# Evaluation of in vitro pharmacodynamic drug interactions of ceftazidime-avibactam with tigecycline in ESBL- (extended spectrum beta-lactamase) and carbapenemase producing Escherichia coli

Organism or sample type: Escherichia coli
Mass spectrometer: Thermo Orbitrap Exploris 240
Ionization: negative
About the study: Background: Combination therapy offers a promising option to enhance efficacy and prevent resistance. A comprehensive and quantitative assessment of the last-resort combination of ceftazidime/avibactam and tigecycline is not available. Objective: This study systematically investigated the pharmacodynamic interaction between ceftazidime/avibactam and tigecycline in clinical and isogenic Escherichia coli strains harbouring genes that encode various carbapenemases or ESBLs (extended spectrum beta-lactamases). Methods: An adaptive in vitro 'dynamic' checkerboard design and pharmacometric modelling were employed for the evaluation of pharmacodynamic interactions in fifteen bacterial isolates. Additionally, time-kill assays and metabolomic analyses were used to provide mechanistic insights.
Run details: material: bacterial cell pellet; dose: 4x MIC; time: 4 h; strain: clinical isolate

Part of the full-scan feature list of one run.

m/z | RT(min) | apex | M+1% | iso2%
194.856 | 3.15 | 1.6e5 | - | -
161.914 | 3.15 | 1.5e5 | - | -
223.873 | 3.15 | 1.1e5 | - | -
198.904 | 3.15 | 1.1e5 | - | -
433.847 | 3.15 | 8.2e4 | - | -
217.878 | 3.16 | 1.5e5 | - | -
162.940 | 3.17 | 1.2e5 | - | -
65.015 | 3.18 | 2.9e5 | - | -
61.018 | 3.24 | 2.1e6 | - | -
182.922 | 3.24 | 7.0e4 | - | -
73.030 | 3.26 | 9.3e5 | - | -
136.863 | 3.26 | 1.7e5 | - | -
153.020 | 3.26 | 9.9e4 | 13 | -
106.041 | 3.27 | 7.2e5 | - | -
179.038 | 3.27 | 1.1e5 | - | -
340.225 | 3.27 | 8.2e4 | 16 | -
156.991 | 3.29 | 3.4e5 | - | -
129.056 | 3.30 | 2.6e5 | 7 | -
61.018 | 3.31 | 2.0e6 | - | -
65.015 | 3.33 | 4.6e5 | - | -
109.041 | 3.33 | 1.8e5 | - | -
171.832 | 3.33 | 1.3e5 | - | -
107.036 | 3.33 | 1.1e5 | - | -
107.045 | 3.33 | 1.0e5 | - | -
145.052 | 3.33 | 9.9e4 | - | -
132.057 | 3.33 | 9.0e4 | - | -
130.041 | 3.33 | 8.3e4 | - | -
124.052 | 3.33 | 8.3e4 | - | -
120.057 | 3.33 | 6.9e4 | - | -
131.035 | 3.35 | 2.3e5 | 9 | -
171.068 | 3.35 | 8.0e4 | - | -
99.009 | 3.36 | 5.6e5 | 3 | -
167.837 | 3.36 | 4.2e5 | - | -
329.153 | 3.36 | 9.3e4 | - | -
196.995 | 3.36 | 7.0e4 | - | -
61.018 | 3.38 | 2.1e6 | - | -
61.018 | 3.43 | 2.1e6 | - | -
162.042 | 3.43 | 9.8e4 | - | -
73.030 | 3.45 | 9.9e5 | - | -
330.204 | 3.45 | 1.1e5 | 20 | -
106.041 | 3.46 | 1.4e6 | - | -
275.104 | 3.46 | 1.8e5 | 18 | -
107.036 | 3.46 | 8.5e4 | - | -
145.052 | 3.46 | 8.1e4 | - | -
132.057 | 3.46 | 7.5e4 | - | -
155.002 | 3.48 | 4.7e5 | - | -
136.863 | 3.49 | 1.6e5 | - | -
172.958 | 3.49 | 1.3e5 | - | -
167.837 | 3.50 | 3.9e5 | - | -
116.929 | 3.50 | 1.9e5 | - | -
73.030 | 3.51 | 1.0e6 | - | -
106.041 | 3.53 | 1.5e6 | 5 | -
145.052 | 3.53 | 7.0e4 | - | -
61.018 | 3.56 | 2.1e6 | - | -
61.018 | 3.58 | 2.0e6 | - | -
208.935 | 3.58 | 1.2e5 | - | -
232.925 | 3.58 | 9.5e4 | - | -
325.166 | 3.59 | 9.4e4 | - | -
171.832 | 3.60 | 8.9e4 | - | -
61.018 | 3.63 | 2.1e6 | - | -
73.030 | 3.63 | 1.1e6 | - | -
156.991 | 3.63 | 3.6e5 | - | -
171.068 | 3.64 | 8.5e4 | - | -
61.018 | 3.66 | 2.0e6 | - | -
141.017 | 3.66 | 1.3e6 | - | -
152.030 | 3.66 | 3.2e5 | - | -
136.863 | 3.67 | 1.5e5 | - | -
133.992 | 3.68 | 7.5e4 | - | -
106.041 | 3.69 | 5.5e5 | - | -
61.018 | 3.70 | 2.1e6 | - | -
73.030 | 3.70 | 1.1e6 | - | -
151.029 | 3.72 | 1.9e5 | - | -
151.022 | 3.72 | 7.0e4 | - | -
61.018 | 3.74 | 2.2e6 | - | -
169.062 | 3.74 | 1.1e5 | - | -
73.030 | 3.75 | 1.1e6 | - | -
304.115 | 3.75 | 3.3e5 | - | -
214.022 | 3.77 | 4.4e5 | - | -
236.004 | 3.77 | 2.6e5 | - | -
250.952 | 3.77 | 2.0e5 | - | -
248.925 | 3.77 | 8.8e4 | - | -
158.939 | 3.78 | 8.7e4 | - | -
393.154 | 3.79 | 7.4e4 | - | -
152.023 | 3.82 | 1.9e5 | - | -
325.042 | 3.83 | 4.2e5 | - | -
108.020 | 3.83 | 1.8e5 | - | -
73.030 | 3.84 | 1.2e6 | - | -
341.016 | 3.84 | 1.6e5 | 14 | -
179.038 | 3.84 | 1.2e5 | - | -
147.066 | 3.85 | 1.2e5 | 9 | -
151.023 | 3.86 | 8.3e4 | - | -
215.140 | 3.86 | 7.1e4 | - | -
193.073 | 3.87 | 1.0e5 | - | -
348.160 | 3.88 | 1.3e5 | 17 | -
61.018 | 3.89 | 2.0e6 | - | -
106.041 | 3.89 | 5.4e5 | - | -
71.014 | 3.89 | 8.6e4 | - | -
134.895 | 3.90 | 1.9e5 | - | -
156.991 | 3.91 | 3.2e5 | - | -
186.114 | 3.91 | 7.7e4 | - | -
61.018 | 3.92 | 2.1e6 | - | -
149.046 | 3.92 | 1.5e5 | - | -
73.030 | 3.93 | 1.2e6 | - | -
141.017 | 3.94 | 1.2e6 | - | -
65.015 | 3.94 | 3.5e5 | 3 | -
89.025 | 3.95 | 2.4e5 | - | -
185.022 | 3.95 | 7.4e4 | - | -
171.068 | 3.96 | 8.0e4 | - | -
117.056 | 3.98 | 7.3e4 | - | -
61.018 | 3.99 | 2.1e6 | - | -
326.209 | 3.99 | 9.9e4 | - | -
155.002 | 4.00 | 4.5e5 | - | -
171.068 | 4.02 | 7.6e4 | - | -
61.018 | 4.03 | 2.0e6 | - | -
106.041 | 4.04 | 6.1e5 | - | -
316.188 | 4.05 | 1.6e5 | 17 | -
61.018 | 4.07 | 2.0e6 | - | -
87.009 | 4.07 | 6.2e5 | - | -
194.906 | 4.07 | 2.1e5 | - | -
236.953 | 4.07 | 7.1e4 | - | -
170.092 | 4.08 | 1.9e6 | - | -
227.104 | 4.08 | 1.9e5 | - | -
146.966 | 4.10 | 8.5e5 | - | -
106.041 | 4.10 | 5.2e5 | - | -
73.030 | 4.11 | 1.0e6 | - | -
87.009 | 4.11 | 7.0e5 | 4 | -
65.015 | 4.11 | 4.0e5 | - | -
156.991 | 4.13 | 2.9e5 | - | -
87.045 | 4.14 | 7.5e4 | - | -
136.863 | 4.17 | 1.2e5 | - | -
87.009 | 4.18 | 5.8e5 | - | -
85.030 | 4.18 | 1.5e5 | - | -
61.989 | 4.18 | 9.7e4 | - | -
283.069 | 4.19 | 4.9e5 | - | -
87.009 | 4.24 | 4.7e5 | - | -
164.072 | 4.24 | 2.4e5 | - | -
179.038 | 4.24 | 1.1e5 | - | -
146.966 | 4.26 | 8.9e5 | - | -
136.863 | 4.26 | 1.2e5 | - | -
61.018 | 4.30 | 2.0e6 | - | -
65.015 | 4.32 | 3.3e5 | - | -
320.085 | 4.32 | 8.2e4 | 14 | -
146.966 | 4.34 | 8.1e5 | - | -
155.002 | 4.34 | 3.9e5 | - | -
164.072 | 4.34 | 2.9e5 | - | -
136.863 | 4.34 | 1.6e5 | - | -
133.992 | 4.34 | 1.0e5 | - | -
352.052 | 4.36 | 9.4e4 | 14 | -
61.018 | 4.37 | 2.1e6 | - | -
303.050 | 4.37 | 1.5e5 | 14 | -
330.070 | 4.38 | 4.3e5 | 14 | -
365.051 | 4.38 | 9.2e4 | - | -
156.991 | 4.39 | 3.4e5 | - | -
61.018 | 4.40 | 2.2e6 | - | -
106.041 | 4.40 | 5.9e5 | 7 | -
349.077 | 4.40 | 1.6e5 | 17 | -
535.154 | 4.40 | 1.2e5 | 28 | -
132.868 | 4.42 | 6.3e5 | - | -
179.038 | 4.42 | 1.0e5 | - | -
61.018 | 4.47 | 2.1e6 | - | -
156.991 | 4.47 | 3.6e5 | - | -
146.966 | 4.50 | 1.1e6 | - | -
155.002 | 4.50 | 3.5e5 | - | -
61.018 | 4.51 | 2.0e6 | - | -
141.017 | 4.51 | 1.4e6 | - | -
182.922 | 4.51 | 6.9e4 | - | -
106.041 | 4.54 | 4.5e5 | - | -
261.125 | 4.54 | 4.2e5 | 16 | -
241.120 | 4.54 | 2.3e5 | - | -
61.018 | 4.58 | 2.0e6 | - | -
259.076 | 4.58 | 2.9e5 | - | -
146.966 | 4.60 | 1.3e6 | - | -
141.017 | 4.64 | 1.5e6 | - | -
106.041 | 4.64 | 3.2e5 | 5 | -
136.863 | 4.64 | 1.6e5 | - | -
85.030 | 4.64 | 1.2e5 | - | -
73.030 | 4.65 | 4.4e5 | - | -
156.991 | 4.66 | 3.8e5 | - | -
180.924 | 4.66 | 1.7e5 | - | -
61.018 | 4.68 | 2.0e6 | - | -
169.089 | 4.68 | 1.3e5 | - | -
146.966 | 4.69 | 1.4e6 | - | -
219.108 | 4.69 | 1.4e5 | - | -
61.018 | 4.70 | 2.1e6 | - | -
141.017 | 4.70 | 1.6e6 | - | -
136.863 | 4.70 | 1.8e5 | - | -
221.801 | 4.71 | 1.1e5 | - | -
170.095 | 4.71 | 8.2e4 | - | -
73.030 | 4.72 | 7.4e5 | - | -
168.837 | 4.72 | 2.6e5 | - | -
172.830 | 4.72 | 1.8e5 | 11 | 47
197.852 | 4.72 | 1.5e5 | 7 | 22
146.966 | 4.73 | 1.6e6 | - | -
170.833 | 4.73 | 4.0e5 | - | -
195.855 | 4.73 | 1.3e5 | - | -
223.799 | 4.77 | 1.1e5 | - | -
266.090 | 4.77 | 7.3e4 | - | -
61.018 | 4.78 | 2.1e6 | - | -
164.072 | 4.78 | 6.3e5 | - | -
115.040 | 4.78 | 1.7e5 | - | -
73.030 | 4.79 | 8.2e5 | - | -
132.868 | 4.79 | 7.9e5 | - | -
130.088 | 4.79 | 4.7e5 | - | -
146.966 | 4.80 | 1.9e6 | - | -
141.017 | 4.83 | 1.6e6 | - | -
169.089 | 4.85 | 8.1e5 | - | -
73.030 | 4.85 | 7.9e5 | - | -
146.966 | 4.86 | 2.2e6 | - | -
170.088 | 4.86 | 1.4e5 | - | -
232.045 | 4.86 | 8.4e4 | - | -
164.072 | 4.87 | 2.1e6 | - | -
153.066 | 4.87 | 6.8e5 | - | -
235.020 | 4.87 | 1.2e5 | - | -
323.074 | 4.87 | 7.9e4 | - | -
133.016 | 4.88 | 1.1e5 | 12 | -
343.124 | 4.89 | 2.8e5 | - | -
123.902 | 4.89 | 2.5e5 | - | -
103.040 | 4.89 | 1.9e5 | - | -
170.062 | 4.89 | 1.2e5 | - | -
268.178 | 4.90 | 9.7e4 | 21 | -
170.087 | 4.91 | 2.8e5 | - | -
359.098 | 4.91 | 1.6e5 | - | -
170.085 | 4.91 | 1.2e5 | - | -
241.120 | 4.91 | 1.1e5 | - | -
321.142 | 4.91 | 1.1e5 | - | -
271.044 | 4.93 | 9.8e4 | - | -
134.866 | 4.94 | 2.7e5 | - | -
136.863 | 4.94 | 1.9e5 | - | -
181.048 | 4.94 | 1.0e5 | - | -
152.062 | 4.94 | 7.2e4 | - | -
141.017 | 4.95 | 1.4e6 | - | -
132.868 | 4.95 | 8.2e5 | - | -
255.070 | 4.95 | 5.2e5 | 4 | -
376.154 | 4.95 | 2.4e5 | - | -
344.058 | 4.95 | 1.7e5 | - | -
423.182 | 4.95 | 1.2e5 | - | -
355.188 | 4.95 | 1.1e5 | - | -
328.082 | 4.95 | 1.0e5 | - | -
346.055 | 4.95 | 8.7e4 | - | -
148.970 | 4.95 | 7.1e4 | - | -
169.089 | 4.96 | 1.8e6 | - | -
379.148 | 4.96 | 3.0e5 | - | -
171.089 | 4.96 | 1.8e5 | - | -
308.127 | 4.96 | 8.4e4 | - | -
357.153 | 4.97 | 1.1e5 | 15 | -
228.051 | 4.97 | 1.0e5 | - | -
153.066 | 4.98 | 1.4e6 | 3 | -
252.095 | 4.98 | 6.5e5 | 6 | -
363.174 | 4.98 | 5.6e5 | - | -
170.096 | 4.98 | 3.8e5 | - | -
356.172 | 4.98 | 3.8e5 | 21 | -
268.069 | 4.98 | 2.8e5 | - | -
312.104 | 4.98 | 1.8e5 | 14 | 18
147.045 | 4.98 | 1.6e5 | - | -
346.027 | 4.98 | 1.3e5 | - | -
235.954 | 4.98 | 1.0e5 | - | -
130.088 | 4.99 | 7.2e5 | - | -
72.009 | 4.99 | 9.1e4 | - | -
321.102 | 4.99 | 7.9e4 | - | -
445.177 | 4.99 | 7.1e4 | - | -
141.017 | 5.00 | 1.4e6 | - | -
227.104 | 5.00 | 1.1e6 | 12 | -
290.100 | 5.00 | 3.0e5 | 15 | -
89.025 | 5.00 | 2.4e5 | - | -
461.151 | 5.00 | 7.1e4 | - | -
307.954 | 5.02 | 9.2e4 | - | -
278.001 | 5.02 | 7.8e4 | - | -
61.018 | 5.03 | 2.1e6 | - | -
73.030 | 5.03 | 7.9e5 | - | -
170.123 | 5.05 | 9.3e4 | - | -
171.095 | 5.06 | 8.8e5 | - | -
170.833 | 5.06 | 7.9e5 | - | -
267.233 | 5.06 | 2.5e5 | 25 | -
305.956 | 5.06 | 1.7e5 | - | -
303.959 | 5.06 | 1.5e5 | - | -
330.186 | 5.07 | 1.3e5 | - | -
106.041 | 5.07 | 1.2e5 | - | -
141.017 | 5.08 | 1.6e6 | - | -
346.160 | 5.08 | 7.5e4 | - | -
61.018 | 5.09 | 2.2e6 | - | -
281.249 | 5.10 | 1.0e6 | - | -
179.038 | 5.11 | 1.1e5 | - | -
61.018 | 5.12 | 2.1e6 | - | -
61.018 | 5.14 | 2.2e6 | - | -
243.063 | 5.14 | 3.9e5 | 9 | -
306.058 | 5.15 | 8.1e4 | - | -
73.030 | 5.16 | 7.0e5 | - | -
60.017 | 5.16 | 9.5e4 | - | -
231.135 | 5.20 | 1.0e5 | - | -
270.972 | 5.21 | 7.3e4 | - | -
170.834 | 5.22 | 8.8e5 | - | -
219.108 | 5.22 | 8.5e5 | - | -
279.116 | 5.22 | 2.9e5 | 20 | 13
223.799 | 5.22 | 1.5e5 | - | -
272.969 | 5.22 | 8.8e4 | - | -
136.101 | 5.23 | 9.5e5 | - | -
297.199 | 5.23 | 2.8e5 | - | -
212.091 | 5.23 | 2.1e5 | 11 | -
343.166 | 5.23 | 1.9e5 | - | -
313.173 | 5.23 | 1.6e5 | - | -
295.094 | 5.23 | 1.5e5 | - | -
357.208 | 5.23 | 1.2e5 | 17 | 17
306.155 | 5.23 | 9.6e4 | - | -
233.093 | 5.23 | 8.8e4 | - | -
225.796 | 5.23 | 8.7e4 | - | -
313.931 | 5.23 | 8.3e4 | - | -
201.848 | 5.23 | 8.0e4 | - | -
176.826 | 5.23 | 6.8e4 | - | -
235.082 | 5.24 | 3.0e5 | - | -
290.181 | 5.25 | 1.5e5 | 12 | -
195.063 | 5.25 | 7.1e4 | - | -
61.018 | 5.26 | 2.1e6 | - | -
170.834 | 5.26 | 1.2e6 | - | -
168.837 | 5.26 | 8.5e5 | - | -
65.015 | 5.26 | 2.3e5 | - | -
221.801 | 5.26 | 1.4e5 | - | -
137.127 | 5.26 | 7.9e4 | - | -
73.030 | 5.28 | 6.6e5 | - | -
222.082 | 5.28 | 2.1e5 | - | -
137.108 | 5.32 | 2.3e5 | - | -
137.109 | 5.32 | 8.3e4 | - | -
141.017 | 5.33 | 1.6e6 | - | -
132.868 | 5.33 | 5.0e5 | - | -
61.018 | 5.34 | 2.1e6 | - | -
179.038 | 5.34 | 9.1e4 | - | -
156.991 | 5.36 | 4.6e5 | - | -
176.826 | 5.36 | 7.1e4 | - | -
61.018 | 5.37 | 2.0e6 | - | -
73.030 | 5.37 | 6.7e5 | - | -
61.018 | 5.39 | 2.1e6 | - | -
170.834 | 5.42 | 1.4e6 | - | -
168.837 | 5.42 | 9.7e5 | - | -
197.852 | 5.42 | 8.3e5 | - | -
61.018 | 5.45 | 2.1e6 | - | -
73.030 | 5.45 | 6.2e5 | - | -
146.966 | 5.46 | 2.1e6 | - | -
180.924 | 5.47 | 1.4e5 | - | -
122.025 | 5.48 | 1.1e5 | - | -
176.826 | 5.49 | 9.3e4 | - | -
337.089 | 5.50 | 1.7e6 | 11 | 2
141.017 | 5.51 | 1.7e6 | - | -
156.991 | 5.51 | 5.0e5 | - | -
136.863 | 5.51 | 1.3e5 | - | -
61.018 | 5.53 | 2.1e6 | - | -
227.140 | 5.53 | 5.2e5 | 12 | -
132.868 | 5.54 | 4.8e5 | - | -
156.991 | 5.54 | 4.6e5 | - | -
89.025 | 5.56 | 2.7e5 | 3 | -
61.018 | 5.60 | 2.0e6 | - | -
137.101 | 5.61 | 1.1e5 | - | -
136.863 | 5.63 | 1.4e5 | - | -
219.108 | 5.65 | 7.2e5 | - | -
137.127 | 5.65 | 7.1e4 | - | -
297.199 | 5.66 | 2.2e5 | - | -
222.082 | 5.66 | 2.1e5 | - | -
137.108 | 5.66 | 1.4e5 | - | -
373.185 | 5.66 | 7.5e4 | - | -
136.101 | 5.67 | 7.9e5 | - | -
279.116 | 5.67 | 3.0e5 | 16 | 17
136.108 | 5.67 | 1.6e5 | 11 | 23
313.173 | 5.67 | 1.3e5 | - | -
272.969 | 5.67 | 1.2e5 | - | -
295.094 | 5.68 | 1.8e5 | - | -
343.166 | 5.69 | 1.4e5 | - | -
270.972 | 5.69 | 1.2e5 | - | -
290.181 | 5.69 | 7.1e4 | - | -
278.001 | 5.69 | 6.8e4 | - | -
61.018 | 5.70 | 2.1e6 | - | -
235.082 | 5.70 | 3.1e5 | - | -
357.208 | 5.70 | 1.2e5 | - | -
179.038 | 5.70 | 1.1e5 | - | -
392.156 | 5.70 | 7.8e4 | - | -
73.030 | 5.71 | 5.3e5 | - | -
137.109 | 5.73 | 1.1e5 | - | -
168.837 | 5.74 | 9.5e5 | - | -
176.826 | 5.74 | 8.7e4 | - | -
156.991 | 5.76 | 5.3e5 | - | -
209.949 | 5.76 | 2.1e5 | - | -
132.868 | 5.78 | 5.0e5 | - | -
174.827 | 5.78 | 1.5e5 | 20 | 75
61.018 | 5.79 | 2.0e6 | - | -
141.017 | 5.80 | 1.9e6 | - | -
170.834 | 5.80 | 1.8e6 | 5 | 47
168.837 | 5.80 | 1.1e6 | - | -
197.852 | 5.80 | 1.0e6 | 8 | 26
195.855 | 5.80 | 8.5e5 | - | -
174.829 | 5.80 | 3.1e5 | - | -
134.865 | 5.80 | 2.4e5 | - | -
201.848 | 5.80 | 1.9e5 | - | -
137.107 | 5.84 | 9.5e4 | - | -
61.018 | 5.85 | 2.1e6 | - | -
61.018 | 5.87 | 2.0e6 | - | -
156.991 | 5.88 | 5.6e5 | - | -
89.025 | 5.88 | 3.2e5 | - | -
269.055 | 5.89 | 1.2e6 | 8 | 30
233.078 | 5.90 | 4.4e5 | - | -
180.924 | 5.91 | 1.4e5 | - | -
143.046 | 5.91 | 1.4e5 | - | -
132.868 | 5.92 | 5.6e5 | - | -
141.017 | 5.93 | 1.9e6 | - | -
